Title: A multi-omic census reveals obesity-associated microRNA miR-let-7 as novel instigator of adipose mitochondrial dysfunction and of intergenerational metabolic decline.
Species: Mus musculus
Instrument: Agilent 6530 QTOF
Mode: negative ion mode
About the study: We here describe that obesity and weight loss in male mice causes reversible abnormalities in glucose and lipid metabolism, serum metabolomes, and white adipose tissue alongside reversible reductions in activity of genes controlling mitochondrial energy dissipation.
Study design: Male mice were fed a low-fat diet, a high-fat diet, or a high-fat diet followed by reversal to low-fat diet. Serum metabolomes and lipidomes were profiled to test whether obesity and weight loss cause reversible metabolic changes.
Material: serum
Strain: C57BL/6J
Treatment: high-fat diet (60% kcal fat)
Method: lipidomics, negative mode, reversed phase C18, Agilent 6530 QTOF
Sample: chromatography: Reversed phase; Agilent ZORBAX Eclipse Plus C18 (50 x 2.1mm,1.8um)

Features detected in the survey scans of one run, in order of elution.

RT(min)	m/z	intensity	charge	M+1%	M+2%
14.19	217.125	1.6e3	-	-	-
14.19	527.996	1.4e3	-	-	-
14.20	239.003	1.7e3	-	-	-
14.21	447.018	3.5e3	-	-	-
14.21	271.093	1.6e3	-	-	-
14.21	792.860	1.2e3	-	-	-
14.22	568.998	1.6e3	-	-	-
14.22	309.177	1.3e3	-	-	-
14.22	212.102	1.3e3	-	-	-
14.22	363.991	1.2e3	-	-	-
14.23	155.030	1.6e3	-	-	-
14.23	1085.030	1.2e3	-	-	-
14.24	422.996	1.1e3	-	-	-
14.25	311.169	1.6e3	-	-	-
14.25	1012.992	1.3e3	-	-	-
14.26	327.117	1.5e3	-	-	-
14.26	538.029	1.4e3	-	-	-
14.27	594.982	1.2e3	-	-	-
14.28	159.080	2.9e3	-	-	-
14.28	341.113	1.8e3	-	-	-
14.28	233.034	1.3e3	-	-	-
14.28	139.014	1.3e3	-	-	-
14.28	611.007	2.9e3	-	-	-
14.30	423.119	1.3e3	-	-	-
14.30	151.003	1.3e3	-	-	-
14.30	363.139	1.1e3	-	-	-
14.31	447.035	3.3e3	-	-	-
14.31	529.009	2.7e3	-	-	-
14.32	793.023	1.3e3	-	-	-
14.32	202.051	1.1e3	-	-	-
14.33	528.990	3.2e3	-	-	-
14.33	169.067	1.3e3	-	-	-
14.34	529.036	2.0e3	-	-	-
14.34	241.100	1.5e3	-	-	-
14.35	364.985	2.9e3	-	-	-
14.35	404.996	1.3e3	-	-	-
14.35	457.000	1.2e3	-	-	-
14.36	155.033	1.6e3	-	-	-
14.36	155.085	1.1e3	-	-	-
14.37	650.998	1.6e3	-	-	-
14.37	322.991	1.1e3	-	-	-
14.37	401.131	1.1e3	-	-	-
14.38	169.063	1.1e3	-	-	-
14.40	241.096	1.3e3	-	-	-
14.40	1201.035	1.2e3	-	-	-
14.41	198.045	1.6e3	-	-	-
14.42	629.027	1.3e3	-	-	-
14.42	394.986	1.2e3	-	-	-
14.43	239.005	1.3e3	-	-	-
14.43	221.004	1.1e3	-	-	-
